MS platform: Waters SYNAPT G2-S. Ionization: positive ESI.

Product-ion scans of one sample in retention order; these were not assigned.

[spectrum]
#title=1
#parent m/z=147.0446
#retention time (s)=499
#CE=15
Mass  I
110.0365  15
117.8829  10
119.0500  100
134.0402  20
136.1022  13
147.0468  62

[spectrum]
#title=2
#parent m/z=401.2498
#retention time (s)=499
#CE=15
Mass  I
122.0687  14
122.0719  35
156.1152  11
158.0920  32
175.1185  45
271.1709  11
271.1810  16
275.0033  14
383.2336  11
401.2501  100

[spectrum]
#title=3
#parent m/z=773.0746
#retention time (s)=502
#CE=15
Mass  I
148.0042  100
273.0185  59
274.0221  4
275.0151  5
398.0327  47
399.0373  4
400.0299  7
523.0460  17
525.0425  4

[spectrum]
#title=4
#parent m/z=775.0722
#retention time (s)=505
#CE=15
Mass  I
148.0045  100
150.0007  14
273.0186  46
274.0193  9
275.0157  24
398.0320  31
399.0374  9
400.0274  18
523.0467  10
525.0439  14

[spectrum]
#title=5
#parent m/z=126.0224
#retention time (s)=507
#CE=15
Mass  I
102.0903  64
108.0110  33
112.1132  33
126.0211  100

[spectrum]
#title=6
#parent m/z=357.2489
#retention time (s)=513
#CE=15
Mass  I
136.0623  73
185.0965  13
198.1016  19
199.1117  22
212.1176  57
214.1331  13
229.1577  25
272.1386  96
332.1602  100
357.2498  51

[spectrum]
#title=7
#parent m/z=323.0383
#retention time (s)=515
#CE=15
Mass  I
110.0704  58
127.0396  32
136.0894  29
136.8249  28
156.0763  52
156.9313  28
175.1210  47
186.1197  30
280.1254  51
323.0425  100

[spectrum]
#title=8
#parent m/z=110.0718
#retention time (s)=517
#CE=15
Mass  I
110.0348  100

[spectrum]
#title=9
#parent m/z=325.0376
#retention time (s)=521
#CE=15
Mass  I
103.0554  47
110.0730  50
120.0824  83
121.0677  68
145.9774  57
148.0637  50
152.0740  50
163.9676  47
164.0731  64
292.1191  100

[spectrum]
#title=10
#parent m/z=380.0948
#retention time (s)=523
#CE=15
Mass  I
110.0723  33
140.0106  12
156.0771  18
173.1278  10
185.0979  9
185.1025  9
202.0676  11
260.0545  9
293.1572  16
380.0946  100

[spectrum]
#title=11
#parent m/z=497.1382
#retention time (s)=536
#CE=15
Mass  I
127.0331  7
164.9886  26
180.9833  14
186.1061  23
194.0151  6
209.0385  6
224.0616  6
268.0514  100
269.0547  11
270.0489  11

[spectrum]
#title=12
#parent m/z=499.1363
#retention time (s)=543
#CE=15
Mass  I
127.0335  14
164.9888  14
166.9864  25
182.9804  12
186.1056  24
188.1014  11
226.0608  11
268.0503  75
269.0537  36
270.0484  100

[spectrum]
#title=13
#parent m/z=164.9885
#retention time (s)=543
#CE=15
Mass  I
109.0642  68
109.0754  49
118.0641  100
120.0590  73
120.0700  86
121.0513  83
125.0145  51
136.1157  51
138.0534  71
139.0561  49

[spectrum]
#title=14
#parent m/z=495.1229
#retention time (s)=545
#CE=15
Mass  I
164.9886  43
180.9830  19
186.1059  21
207.0228  36
224.0615  14
268.0513  100
304.9931  48
320.9873  27
392.0609  23
408.0548  26

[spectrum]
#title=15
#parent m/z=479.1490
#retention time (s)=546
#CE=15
Mass  I
149.0147  38
165.0110  14
178.0406  24
186.1056  27
191.0491  59
208.0878  17
252.0743  20
289.0173  100
305.0123  40
376.0875  40

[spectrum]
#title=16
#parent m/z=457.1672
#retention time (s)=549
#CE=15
Mass  I
113.1079  10
125.0155  3
184.0903  100
185.0887  5
185.0975  17
186.1065  4
310.1159  14
326.1078  8

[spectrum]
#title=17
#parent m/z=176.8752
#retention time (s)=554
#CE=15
Mass  I
110.0611  91
120.0797  61
121.0749  70
130.0668  70
133.0849  51
135.0354  45
145.9939  51
160.0883  55
164.0501  85
176.8735  100

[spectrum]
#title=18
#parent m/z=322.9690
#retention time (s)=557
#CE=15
Mass  I
136.1621  9
186.2211  18
230.9230  80
241.9886  100
271.9988  16
272.0067  12
290.0088  53
319.1218  10
322.9644  15
322.9724  23

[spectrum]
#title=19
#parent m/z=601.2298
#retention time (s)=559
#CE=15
Mass  I
176.8748  100
178.8722  11
178.8787  7
213.1217  10
250.8038  6
250.8092  17
314.7875  6
363.9880  8
433.1275  6
482.1305  8

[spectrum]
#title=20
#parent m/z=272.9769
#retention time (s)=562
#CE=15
Mass  I
109.8605  62
136.9374  64
155.0407  82
162.8442  60
197.8349  62
203.1812  93
204.2441  100
240.8732  67
256.0637  62
269.9971  64

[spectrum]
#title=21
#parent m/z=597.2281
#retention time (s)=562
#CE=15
Mass  I
176.8749  100
178.8712  12
178.8787  8
201.9353  14
243.9426  24
249.1316  7
272.9805  6
281.8963  8
363.9876  48
550.1442  6

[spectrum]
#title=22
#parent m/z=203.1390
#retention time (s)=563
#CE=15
Mass  I
131.0607  89
142.0843  100
150.0499  82
203.1376  63

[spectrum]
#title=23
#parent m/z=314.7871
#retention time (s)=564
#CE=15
Mass  I
176.8747  100
178.8729  23

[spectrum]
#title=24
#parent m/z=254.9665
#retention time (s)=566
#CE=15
Mass  I
136.9424  34
143.0394  43
145.1018  34
195.0395  38
211.7660  38
212.0285  51
213.0864  40
231.1718  100
232.9430  34
238.2617  55

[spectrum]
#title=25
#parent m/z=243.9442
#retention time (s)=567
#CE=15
Mass  I
104.8893  41
110.0735  34
136.0601  32
169.0806  32
180.9446  32
219.1684  52
227.1575  100
229.1047  48
231.1637  45

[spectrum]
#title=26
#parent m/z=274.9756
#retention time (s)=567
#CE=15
Mass  I
141.0712  7
171.0367  11
173.0522  19
183.0336  9
195.1193  7
201.0399  25
201.0464  100
202.0512  7
218.1614  9
232.2581  7

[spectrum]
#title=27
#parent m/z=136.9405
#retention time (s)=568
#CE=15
Mass  I
119.0331  100
121.0906  81

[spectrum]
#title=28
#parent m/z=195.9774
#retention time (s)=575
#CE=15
Mass  I
129.1011  76
162.0659  100
174.8318  60
174.9377  64

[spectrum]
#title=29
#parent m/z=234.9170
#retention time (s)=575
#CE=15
Mass  I
120.0885  100
132.8848  67
132.9690  81
134.0822  42
134.9911  100
145.8979  56

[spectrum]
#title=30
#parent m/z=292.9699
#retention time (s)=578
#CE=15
Mass  I
108.9689  13
165.9676  100
167.9617  27
167.9668  21
168.0647  28
181.7995  19
182.9596  17
253.9465  14
290.0020  16
291.2520  27

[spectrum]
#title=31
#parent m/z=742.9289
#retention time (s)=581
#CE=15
Mass  I
165.9671  100
166.9703  4
167.9652  12
176.8756  21
178.8737  3
263.9437  5
292.9694  35
390.9485  3
419.9731  9

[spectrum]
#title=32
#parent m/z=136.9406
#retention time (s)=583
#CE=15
Mass  I
102.9306  79
103.9285  75
111.0603  100
118.9136  59
119.0360  83
119.8477  83
121.1439  49
123.0461  58
125.0401  49
135.1221  70

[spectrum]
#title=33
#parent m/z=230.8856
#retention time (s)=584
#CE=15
Mass  I
132.8857  100
134.8826  63
136.9403  63
140.8915  60
160.8801  66
184.0895  43
186.8952  46
228.7356  49

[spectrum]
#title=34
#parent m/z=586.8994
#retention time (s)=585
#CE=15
Mass  I
136.0629  100
136.9401  6
137.0634  6
165.9678  43
176.8757  48
178.8735  9
192.9049  7
348.0674  7
428.0288  8
428.0366  17

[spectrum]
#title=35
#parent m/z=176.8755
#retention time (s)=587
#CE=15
Mass  I
115.8683  24
115.8735  23
119.9334  31
132.8849  25
134.9116  33
139.0601  26
145.1143  29
152.0634  23
169.2118  29
176.8742  100

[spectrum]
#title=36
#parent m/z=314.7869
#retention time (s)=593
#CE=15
Mass  I
176.8751  100
178.8739  17
178.8789  6

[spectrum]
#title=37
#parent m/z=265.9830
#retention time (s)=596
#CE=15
Mass  I
100.0228  42
110.0723  55
113.0322  21
122.0740  100
126.1018  32
127.0319  66
179.9625  24
182.0324  24
215.7489  31
228.7552  40

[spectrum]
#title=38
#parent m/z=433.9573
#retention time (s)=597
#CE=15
Mass  I
127.0890  46
150.9654  50
160.9604  39
176.8715  45
176.8764  71
265.9865  57
283.1046  57
327.9640  38
384.9523  43
433.9550  100

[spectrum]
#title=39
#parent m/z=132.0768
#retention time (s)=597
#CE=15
Mass  I
107.0490  100
113.5008  100

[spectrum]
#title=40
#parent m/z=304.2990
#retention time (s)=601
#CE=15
Mass  I
106.0681  7
115.0792  7
158.0981  9
173.0839  7
212.2365  100
213.2438  46
248.1264  8
250.1093  7
262.1835  14
304.2984  73

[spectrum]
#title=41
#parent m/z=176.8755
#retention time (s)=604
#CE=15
Mass  I
105.0695  100
121.0647  31
147.0994  55
148.0747  41

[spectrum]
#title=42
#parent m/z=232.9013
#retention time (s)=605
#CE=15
Mass  I
102.0548  46
112.0376  62
122.0607  52
136.0722  95
168.0575  52
171.0261  100
187.0590  100
216.1054  85
218.1568  90
228.2221  45

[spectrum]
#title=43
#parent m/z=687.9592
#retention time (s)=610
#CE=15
Mass  I
136.0637  19
209.0348  17
222.9888  100
260.9429  24
343.0206  20
344.0119  24
410.2412  17
477.0521  20
615.6265  30
687.9658  97

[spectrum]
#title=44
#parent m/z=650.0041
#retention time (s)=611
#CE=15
Mass  I
208.9732  54
222.9880  100
222.9960  28
224.9874  23
250.0930  26
320.9582  39
362.2248  27
371.7389  27
528.3138  27
599.1400  24

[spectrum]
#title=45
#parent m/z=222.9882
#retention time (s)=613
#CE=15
Mass  I
103.0553  50
119.0846  37
135.0560  42
152.0842  33
190.9994  39
191.0069  42
193.9938  37
207.0302  35
211.0209  100
222.9876  35

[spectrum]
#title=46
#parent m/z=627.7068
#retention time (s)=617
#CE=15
Mass  I
104.1064  68
139.0952  88
156.8855  100
248.8968  94
341.2080  71
348.9173  81
421.7635  64
423.9760  87
430.3138  64
627.7081  79

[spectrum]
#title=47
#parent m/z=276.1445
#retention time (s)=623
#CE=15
Mass  I
122.0723  11
128.0630  5
144.1035  6
171.0323  9
173.0508  15
201.0462  100
202.0491  6
206.1500  5
230.1413  5
276.1446  5

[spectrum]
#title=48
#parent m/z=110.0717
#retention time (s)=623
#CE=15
Mass  I
110.0748  100

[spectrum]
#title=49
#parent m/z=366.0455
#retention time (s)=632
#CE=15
Mass  I
186.1066  49
200.0925  36
216.1183  40
235.0724  37
241.1501  100
241.1575  79
270.1407  57
324.3264  37
326.9605  47
326.9675  57

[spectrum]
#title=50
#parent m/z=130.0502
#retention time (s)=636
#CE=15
Mass  I
112.2093  100

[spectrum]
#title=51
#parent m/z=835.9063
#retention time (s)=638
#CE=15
Mass  I
183.1489  11
221.0850  7
226.1190  7
284.0512  7
345.1805  13
355.0684  10
356.0704  7
357.0683  7
714.8615  6
835.9086  100

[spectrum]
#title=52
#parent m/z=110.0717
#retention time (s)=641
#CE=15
Mass  I
110.0730  100

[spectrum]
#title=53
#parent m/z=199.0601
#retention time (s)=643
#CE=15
Mass  I
106.0655  100
109.0312  73
109.0642  47
112.0577  49
123.0522  69
124.0642  94
126.0625  69
129.0657  69
130.0691  69
156.1013  61

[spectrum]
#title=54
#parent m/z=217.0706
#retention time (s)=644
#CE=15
Mass  I
112.0385  100
130.0867  63
130.0940  98
140.1086  98
145.0722  72
156.0683  58
158.0788  91
183.0440  91
203.0246  58
203.1224  67

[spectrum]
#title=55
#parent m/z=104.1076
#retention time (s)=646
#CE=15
Mass  I
104.1073  100
104.1467  6

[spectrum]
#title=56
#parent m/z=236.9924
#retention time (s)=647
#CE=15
Mass  I
116.0730  9
125.0008  100
133.0751  28
138.0067  13
149.1038  9
166.0627  14
176.9958  11
178.9648  8
194.9997  13
223.1470  15

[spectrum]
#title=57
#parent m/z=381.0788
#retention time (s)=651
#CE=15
Mass  I
110.0685  26
116.0166  26
122.0237  100
129.0641  26
142.0899  28
171.0755  26
217.0871  49
325.2658  43
334.3358  28
381.0740  56

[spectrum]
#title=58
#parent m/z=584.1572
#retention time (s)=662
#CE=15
Mass  I
122.0721  43
127.0880  45
136.0614  100
139.0862  44
192.0663  40
205.0986  43
374.0394  42
466.1479  54
486.2259  79
550.2239  43

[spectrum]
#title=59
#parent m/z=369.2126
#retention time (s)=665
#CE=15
Mass  I
136.0623  31
158.0447  11
241.1552  100
242.1583  16
253.0175  17
324.1886  21
324.1961  17
352.1809  9
353.1862  9
369.2114  83

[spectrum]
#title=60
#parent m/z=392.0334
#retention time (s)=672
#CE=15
Mass  I
124.9380  76
128.9542  5
142.9490  14
180.0254  5
256.9800  13
290.0857  43
291.0868  6
374.0231  100
375.0271  9
392.0331  47

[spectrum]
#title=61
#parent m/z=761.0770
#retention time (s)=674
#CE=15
Mass  I
128.9532  60
164.9304  57
186.9120  44
286.9875  100
288.8613  96
374.0209  27
493.9803  32
698.9460  43
699.9484  30
703.0796  29

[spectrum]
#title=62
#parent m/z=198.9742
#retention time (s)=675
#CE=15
Mass  I
114.0861  56
123.9416  47
124.0087  63
133.8372  93
137.1495  67
148.8262  59
161.8886  82
162.1579  46
185.0691  72
198.9739  100

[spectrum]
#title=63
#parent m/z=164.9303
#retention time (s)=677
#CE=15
Mass  I
148.9980  100

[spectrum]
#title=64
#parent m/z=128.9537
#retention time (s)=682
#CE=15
Mass  I
105.9420  83
128.9539  100

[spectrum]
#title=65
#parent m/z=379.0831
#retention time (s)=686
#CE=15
Mass  I
124.9382  10
128.9539  38
164.9305  20
186.9123  24
198.9742  100
203.0514  7
206.9408  14
218.9400  29
286.9891  95
340.8818  7

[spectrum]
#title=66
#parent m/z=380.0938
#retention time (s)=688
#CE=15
Mass  I
116.9932  15
124.9378  39
128.9544  30
164.9296  71
186.9117  55
198.9731  69
206.9399  31
218.9406  100
228.9215  34
286.9907  75

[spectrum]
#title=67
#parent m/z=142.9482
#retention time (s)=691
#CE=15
Mass  I
113.0289  100

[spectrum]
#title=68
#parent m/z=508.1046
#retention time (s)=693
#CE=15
Mass  I
136.0620  100
137.0625  6
200.9322  15
216.9860  6
250.0936  9
293.0992  9
315.0799  11
348.0691  8
437.1484  13
459.1332  10

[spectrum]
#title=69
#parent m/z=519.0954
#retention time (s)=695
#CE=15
Mass  I
136.0622  57
164.9306  41
202.9915  100
315.0808  12
370.9270  17
417.0283  14
435.0369  12
436.9787  51
459.1324  14
508.0904  21

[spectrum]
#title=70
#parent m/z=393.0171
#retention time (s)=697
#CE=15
Mass  I
124.9382  31
142.9486  87
159.0284  22
181.0100  100
182.0117  4
238.9714  5
256.9798  54
291.0688  15
313.0535  4
393.0165  15

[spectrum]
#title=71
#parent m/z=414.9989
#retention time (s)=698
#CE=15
Mass  I
142.9510  4
164.9304  28
181.0101  100
202.9897  6
202.9965  5
313.0506  38
314.0535  6
326.9646  7
414.9984  17

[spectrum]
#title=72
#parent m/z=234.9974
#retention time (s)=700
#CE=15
Mass  I
116.0698  57
123.0550  100
124.0657  71
144.0395  78
146.0953  43
156.0518  45
164.1397  49
173.0949  86
192.1186  45
218.1697  55

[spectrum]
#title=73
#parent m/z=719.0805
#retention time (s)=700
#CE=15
Mass  I
136.0612  100
226.8880  44
244.8986  39
288.8540  25
340.9181  56
371.0327  30
390.9494  42
428.0448  36
592.1301  32
661.8171  60

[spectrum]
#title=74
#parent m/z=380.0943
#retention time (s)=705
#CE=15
Mass  I
101.9201  18
103.9375  30
115.0815  19
128.9543  18
129.1009  14
142.8963  14
256.2420  32
260.0522  15
293.2741  16
380.0933  100

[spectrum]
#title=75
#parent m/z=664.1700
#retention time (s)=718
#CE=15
Mass  I
177.0329  9
231.0433  11
293.0983  31
437.1513  100
438.1541  18
439.1489  9
535.1275  13
566.1932  51
567.1963  13
664.1694  27

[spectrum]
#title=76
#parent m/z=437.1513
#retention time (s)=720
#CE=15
Mass  I
131.0447  28
142.0878  34
177.0323  17
180.9020  15
184.0962  16
208.0580  16
259.1125  28
277.0850  37
340.8651  98
437.1523  100

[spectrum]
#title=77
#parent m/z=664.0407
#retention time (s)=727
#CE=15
Mass  I
136.0620  18
147.0925  25
200.9326  16
266.9438  15
312.0486  17
314.9633  100
330.0584  18
334.0302  32
437.1513  23
450.0166  72

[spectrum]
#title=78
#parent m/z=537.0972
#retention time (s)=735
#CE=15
Mass  I
130.0500  4
136.0623  100
137.0647  6
177.0332  7
231.0433  5
261.1266  6
293.0988  10
428.0356  7
437.1510  19
508.0007  6

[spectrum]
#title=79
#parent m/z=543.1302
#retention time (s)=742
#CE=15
Mass  I
116.0691  4
129.1038  4
136.0606  6
137.0676  3
175.1205  3
396.1768  2
483.1071  2
502.2334  2
543.1229  37
543.1327  100

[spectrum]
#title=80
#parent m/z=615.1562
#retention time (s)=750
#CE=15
Mass  I
130.0503  18
131.0456  21
177.0330  24
185.0381  25
231.0435  100
232.0464  39
233.0403  40
355.0735  18
356.0759  20
357.0708  36

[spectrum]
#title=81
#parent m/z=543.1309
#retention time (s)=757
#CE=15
Mass  I
542.1445  1
543.1302  100

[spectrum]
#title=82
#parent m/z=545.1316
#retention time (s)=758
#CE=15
Mass  I
130.0513  1
141.0210  1
170.0854  1
236.1393  1
238.8154  2
258.1454  1
381.1449  1
511.7336  1
540.2691  1
545.1328  100

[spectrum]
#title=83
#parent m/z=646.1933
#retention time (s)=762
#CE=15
Mass  I
136.0610  7
142.0271  100
143.0311  5
185.0976  7
186.1052  3
527.1616  6

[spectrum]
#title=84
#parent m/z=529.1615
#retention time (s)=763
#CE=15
Mass  I
314.9647  8
334.0305  7
347.0977  3
348.0980  7
349.0971  5
365.1051  9
366.1086  14
367.1050  5
469.1420  4
529.1604  100

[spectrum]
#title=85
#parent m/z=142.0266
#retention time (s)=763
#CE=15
Mass  I
113.0322  100
118.1020  60

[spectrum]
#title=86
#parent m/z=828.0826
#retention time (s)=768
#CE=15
Mass  I
120.0809  58
129.1017  40
136.0766  54
195.0789  29
226.1210  31
787.9976  28
790.5296  28
809.3676  28
824.1911  30
828.0760  100

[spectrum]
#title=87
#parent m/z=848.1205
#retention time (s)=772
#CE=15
Mass  I
120.0822  54
129.1026  100
136.0786  66
199.1085  48
737.0038  49
739.5200  49
805.1022  63
819.1884  42
830.1382  59
848.1093  92

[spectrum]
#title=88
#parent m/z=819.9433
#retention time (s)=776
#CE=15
Mass  I
129.1018  100
155.0965  48
700.3653  65
703.7164  50
720.0999  58
725.6680  62
766.3636  54
772.6171  76
801.9966  73
803.4102  51

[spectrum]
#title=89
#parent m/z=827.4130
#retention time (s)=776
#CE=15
Mass  I
110.0713  61
120.0808  70
129.1015  100
737.8116  57
807.5598  45
809.7451  73
810.2373  46
818.2972  48
824.1773  48
825.4190  72

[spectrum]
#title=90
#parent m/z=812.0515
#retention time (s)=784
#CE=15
Mass  I
110.0697  100
120.0820  81
129.1030  87
150.0598  78
205.0834  77
428.0467  90
639.7496  74
779.0052  83
804.2089  86
808.0661  73

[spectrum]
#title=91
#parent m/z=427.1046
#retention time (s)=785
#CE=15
Mass  I
136.0616  100
137.0656  9
158.9506  20
166.9580  14
184.9662  35
244.0374  56
244.0447  30
245.0414  16
324.3282  8
350.0210  32

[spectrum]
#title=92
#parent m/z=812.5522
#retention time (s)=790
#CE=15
Mass  I
110.0710  100
129.1022  59
185.0910  62
584.0381  51
652.8466  49
686.5525  48
694.0975  47
747.3723  51
752.3494  64
811.0044  61

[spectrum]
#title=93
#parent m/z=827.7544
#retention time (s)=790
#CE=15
Mass  I
110.0718  82
129.1036  95
136.0788  80
226.1188  100
501.7427  86
585.2985  91
696.3314  77
709.8681  94
787.2607  93
827.7447  97

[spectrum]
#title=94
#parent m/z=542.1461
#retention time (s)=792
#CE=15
Mass  I
119.9963  37
120.8573  32
145.8604  31
170.8280  36
266.3026  27
321.0547  46
321.0616  29
426.1704  28
542.1418  100
542.1520  81

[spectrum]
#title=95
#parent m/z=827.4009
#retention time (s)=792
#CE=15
Mass  I
110.0706  56
136.0766  64
164.9131  64
226.1208  53
776.8717  62
793.3962  62
803.0262  70
810.6482  74
813.0654  100
827.4066  58

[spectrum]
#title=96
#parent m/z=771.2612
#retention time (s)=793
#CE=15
Mass  I
110.0726  10
120.0815  12
129.1031  13
141.1538  12
177.0322  8
550.1711  12
568.1788  11
568.1913  13
635.3029  8
771.2558  100

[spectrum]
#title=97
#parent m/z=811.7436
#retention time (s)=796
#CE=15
Mass  I
120.0824  11
129.0654  14
129.1026  10
240.0959  16
393.0374  8
774.0536  8
800.5072  7
806.0663  10
806.4064  8
811.7450  100

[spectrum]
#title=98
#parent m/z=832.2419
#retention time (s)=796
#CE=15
Mass  I
110.0704  23
207.0313  35
221.0832  71
266.9979  39
281.0515  81
282.0515  32
341.0173  37
355.0685  100
356.0723  23
415.0340  29

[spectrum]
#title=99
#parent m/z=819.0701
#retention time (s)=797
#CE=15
Mass  I
110.0711  85
129.1029  69
199.1086  47
487.7129  57
676.7008  51
769.3770  52
777.7131  76
810.0733  67
813.6685  63
819.0612  100

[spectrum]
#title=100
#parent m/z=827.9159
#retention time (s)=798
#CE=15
Mass  I
110.0716  100
129.1027  65
634.9133  42
736.3738  53
751.6279  44
757.0574  49
788.7065  61
795.9015  45
821.1055  42
827.9122  56

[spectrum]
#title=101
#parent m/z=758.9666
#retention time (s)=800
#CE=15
Mass  I
129.1026  25
147.0655  55
207.0318  24
221.0848  28
281.0490  100
281.0555  57
282.0523  47
341.0144  47
342.0182  25
740.7316  29

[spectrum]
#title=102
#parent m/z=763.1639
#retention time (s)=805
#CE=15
Mass  I
110.0730  40
129.1024  100
227.0686  35
316.1154  63
475.1903  38
649.3168  36
706.8869  34
724.1500  33
740.9133  43
760.1141  32

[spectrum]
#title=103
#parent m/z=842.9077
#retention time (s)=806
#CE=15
Mass  I
110.0725  97
120.0802  100
129.1069  69
227.1046  61
747.9422  65
794.3928  83
794.4120  86
807.0723  70
811.7141  62
822.4017  64

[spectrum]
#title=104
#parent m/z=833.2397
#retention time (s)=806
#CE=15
Mass  I
110.0732  20
207.0335  26
221.0814  28
221.0875  36
281.0520  69
282.0523  26
341.0150  32
355.0697  100
356.0706  37
833.2364  25

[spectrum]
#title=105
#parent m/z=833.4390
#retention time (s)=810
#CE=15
Mass  I
110.0729  38
147.0676  34
207.0317  37
221.0855  75
281.0467  46
281.0555  30
341.0177  42
355.0695  100
356.0681  47
357.0645  25

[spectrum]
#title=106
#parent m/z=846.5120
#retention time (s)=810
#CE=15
Mass  I
110.0720  100
129.1034  98
731.6145  44
734.8560  41
799.3946  46
827.8954  77
829.1309  42
834.6630  54
837.0643  41
842.7026  44

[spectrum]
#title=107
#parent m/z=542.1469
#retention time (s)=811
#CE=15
Mass  I
141.0744  7
153.1012  6
185.0528  7
204.0506  6
205.1343  7
212.0509  6
321.0578  11
451.2305  7
483.1068  14
542.1471  100

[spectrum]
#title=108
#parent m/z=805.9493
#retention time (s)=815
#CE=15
Mass  I
110.0716  49
129.0654  74
129.1035  100
169.1354  52
749.2239  48
775.5897  59
778.1149  64
778.6106  56
786.9889  46
792.5274  45

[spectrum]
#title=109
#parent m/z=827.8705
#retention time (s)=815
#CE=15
Mass  I
129.1025  100
136.0608  56
226.1127  51
604.8173  51
699.0742  53
781.1754  49
788.5336  85
821.4938  55
821.5305  65
823.6732  63

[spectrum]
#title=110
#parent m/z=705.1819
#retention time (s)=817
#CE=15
Mass  I
101.0202  1
129.1024  1
135.9871  1
137.8897  1
358.0477  1
645.1633  1
646.1618  1
698.8675  1
701.0230  1
705.1833  100

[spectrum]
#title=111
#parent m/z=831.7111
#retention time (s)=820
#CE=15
Mass  I
110.0721  47
129.1024  28
266.9951  28
281.0497  100
341.0176  44
355.0709  85
356.0688  34
767.3751  28
784.0525  28
803.2612  69

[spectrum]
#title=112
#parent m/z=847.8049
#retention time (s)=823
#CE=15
Mass  I
110.0718  100
129.1017  75
136.0749  39
155.0826  35
813.3575  38
816.9230  42
829.8398  57
829.9785  39
835.2632  73
836.4935  43

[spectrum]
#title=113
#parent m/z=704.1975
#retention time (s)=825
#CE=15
Mass  I
110.0718  1
129.1027  1
146.1160  1
178.0416  1
645.1558  4
645.1707  3
646.1683  2
647.1706  1
678.9970  1
704.1987  100

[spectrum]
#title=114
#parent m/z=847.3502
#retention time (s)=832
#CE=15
Mass  I
110.0709  100
129.1034  67
130.0503  55
634.7085  54
788.1281  64
788.2007  75
793.9120  56
802.2921  67
832.6496  78
845.6460  57

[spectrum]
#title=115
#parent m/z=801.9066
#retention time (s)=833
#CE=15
Mass  I
110.0718  100
120.0798  25
129.1019  56
130.0512  35
155.0800  31
642.7195  30
744.2433  26
750.5756  31
784.9888  29
798.3254  26

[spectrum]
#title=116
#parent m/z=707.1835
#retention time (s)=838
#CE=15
Mass  I
102.0396  1
102.1218  1
104.0161  1
107.0994  1
108.9616  1
121.0350  1
143.9968  1
289.9449  1
705.1800  1
707.1844  100

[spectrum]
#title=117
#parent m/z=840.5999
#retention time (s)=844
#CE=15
Mass  I
110.0724  100
129.1023  89
130.0502  75
735.6862  37
743.9165  41
771.3655  59
789.6002  37
821.0862  63
831.0259  80
832.9125  45

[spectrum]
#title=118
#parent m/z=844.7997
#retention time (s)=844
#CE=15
Mass  I
110.0713  100
129.1035  70
652.3836  67
731.3842  58
732.0098  60
804.6289  63
812.2683  63
827.9504  74
835.2195  78
838.3359  85
